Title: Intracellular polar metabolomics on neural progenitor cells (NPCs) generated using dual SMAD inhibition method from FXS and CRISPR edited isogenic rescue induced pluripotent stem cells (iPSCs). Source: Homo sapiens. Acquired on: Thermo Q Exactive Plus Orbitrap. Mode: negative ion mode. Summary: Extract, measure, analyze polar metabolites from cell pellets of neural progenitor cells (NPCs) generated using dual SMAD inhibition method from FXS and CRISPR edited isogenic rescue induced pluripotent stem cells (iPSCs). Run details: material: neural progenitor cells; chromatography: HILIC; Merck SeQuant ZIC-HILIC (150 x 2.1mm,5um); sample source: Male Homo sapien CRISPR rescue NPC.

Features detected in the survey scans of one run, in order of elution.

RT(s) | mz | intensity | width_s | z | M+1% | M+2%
444 | 164.835 | 2.3e5 | 11 | - | - | -
444 | 175.024 | 2.0e5 | 14 | - | - | -
444 | 190.035 | 1.6e5 | 19 | - | - | -
444 | 163.024 | 1.4e5 | 10 | - | - | -
444 | 249.037 | 1.4e5 | 7 | 1 | 11 | -
444 | 130.956 | 1.4e5 | 30 | - | - | -
444 | 88.003 | 1.3e5 | 20 | - | - | -
444 | 170.023 | 1.2e5 | 7 | - | - | -
444 | 303.002 | 1.1e5 | 9 | - | - | -
444 | 229.029 | 9.2e4 | 7 | - | - | -
444 | 135.894 | 9.0e4 | 10 | - | - | -
444 | 139.039 | 7.7e4 | 51 | - | - | -
444 | 260.998 | 4.8e5 | 7 | 1 | 11 | 110
444 | 325.095 | 1.3e5 | 7 | 1 | 16 | -
445 | 372.141 | 1.8e5 | 10 | 1 | 14 | -
445 | 94.976 | 1.3e5 | 11 | - | - | -
445 | 252.055 | 1.2e5 | 9 | - | - | -
445 | 328.115 | 8.4e4 | 13 | - | - | -
445 | 130.022 | 8.2e4 | 11 | - | - | -
446 | 164.838 | 7.2e5 | 7 | - | - | -
446 | 163.839 | 3.5e5 | 23 | - | - | -
446 | 210.939 | 1.3e5 | 20 | - | - | -
446 | 370.140 | 1.3e5 | 9 | - | - | -
446 | 289.070 | 1.2e5 | 10 | - | - | -
446 | 191.093 | 8.4e4 | 7 | - | - | -
446 | 193.090 | 8.1e4 | 7 | - | - | -
446 | 152.045 | 7.5e4 | 6 | - | - | -
447 | 371.137 | 5.1e5 | 10 | - | - | -
448 | 418.112 | 5.3e5 | 13 | 1 | 17 | 31
448 | 91.029 | 4.2e5 | 7 | - | - | -
448 | 166.834 | 2.8e5 | 21 | - | - | -
448 | 138.874 | 1.5e5 | 16 | - | - | -
448 | 223.028 | 1.3e5 | 11 | - | - | -
448 | 116.024 | 1.1e5 | 7 | - | - | -
448 | 150.886 | 9.4e4 | 13 | - | - | -
448 | 291.066 | 8.6e4 | 11 | - | - | -
448 | 196.975 | 7.9e4 | 21 | - | - | -
449 | 133.051 | 3.5e5 | 7 | - | - | -
449 | 267.035 | 2.9e5 | 13 | - | - | -
449 | 362.027 | 2.4e5 | 13 | - | - | -
449 | 160.051 | 1.9e5 | 11 | - | - | -
449 | 136.876 | 1.8e5 | 13 | - | - | -
449 | 151.039 | 1.2e5 | 7 | - | - | -
449 | 295.025 | 1.2e5 | 15 | - | - | -
449 | 152.883 | 1.1e5 | 20 | - | - | -
449 | 249.024 | 1.1e5 | 12 | - | - | -
449 | 164.046 | 1.0e5 | 7 | - | - | -
449 | 475.111 | 9.7e4 | 7 | - | - | -
449 | 89.013 | 8.8e4 | 7 | - | - | -
449 | 389.019 | 8.5e4 | 10 | - | - | -
450 | 445.158 | 2.6e5 | 9 | 1 | 19 | -
451 | 207.068 | 3.1e5 | 17 | - | - | -
451 | 180.033 | 2.6e5 | 10 | - | - | -
451 | 377.113 | 2.0e5 | 11 | 1 | 16 | -
451 | 441.000 | 1.6e5 | 11 | 1 | 29 | -
451 | 280.104 | 1.2e5 | 11 | - | - | -
451 | 288.120 | 1.0e5 | 11 | - | - | -
451 | 266.039 | 8.2e4 | 13 | - | - | -
451 | 112.922 | 8.1e4 | 6 | - | - | -
451 | 268.801 | 9.2e4 | 17 | - | - | -
452 | 196.064 | 2.6e5 | 19 | - | - | -
452 | 348.087 | 1.8e5 | 11 | 1 | 13 | -
452 | 183.075 | 1.4e5 | 14 | - | - | -
452 | 168.831 | 1.3e5 | 19 | - | - | -
452 | 484.880 | 1.2e5 | 15 | - | - | -
452 | 169.050 | 7.5e4 | 7 | - | - | -
452 | 320.092 | 4.0e5 | 10 | 1 | 18 | -
454 | 129.892 | 4.4e5 | 14 | - | - | -
454 | 91.029 | 4.0e5 | 6 | - | - | -
454 | 287.042 | 1.8e5 | 11 | - | - | -
454 | 133.886 | 1.3e5 | 16 | - | - | -
454 | 247.040 | 1.2e5 | 19 | - | - | -
454 | 241.084 | 1.1e5 | 5 | - | - | -
454 | 126.902 | 1.0e5 | 16 | - | - | -
454 | 206.071 | 9.2e4 | 9 | - | - | -
454 | 302.136 | 8.0e4 | 16 | - | - | -
454 | 187.072 | 7.7e4 | 9 | - | - | -
454 | 232.937 | 7.5e4 | 13 | - | - | -
454 | 232.093 | 7.4e4 | 13 | - | - | -
454 | 258.073 | 7.2e4 | 10 | - | - | -
455 | 248.054 | 2.9e5 | 17 | - | - | -
455 | 134.882 | 2.3e5 | 16 | - | - | -
455 | 132.945 | 1.4e5 | 14 | - | - | -
455 | 288.916 | 1.1e5 | 16 | - | - | -
455 | 234.929 | 1.1e5 | 14 | - | - | -
456 | 78.958 | 8.0e5 | 16 | - | - | -
456 | 174.946 | 3.4e5 | 14 | - | - | -
456 | 257.925 | 2.5e5 | 15 | - | - | -
456 | 290.906 | 2.2e5 | 15 | - | - | -
456 | 275.935 | 1.5e5 | 16 | - | - | -
456 | 328.925 | 1.1e5 | 13 | - | - | -
456 | 235.921 | 9.5e4 | 14 | - | - | -
456 | 388.892 | 8.4e4 | 14 | 1 | 26 | -
456 | 550.770 | 8.0e4 | 10 | 1 | 47 | -
457 | 260.918 | 1.0e5 | 14 | - | - | -
458 | 370.869 | 7.9e5 | 11 | 1 | 23 | 18
458 | 234.921 | 7.6e5 | 15 | - | - | -
458 | 146.866 | 7.2e5 | 16 | - | - | -
458 | 246.057 | 7.0e5 | 17 | 1 | 11 | -
458 | 326.065 | 6.8e5 | 11 | 1 | 11 | 35
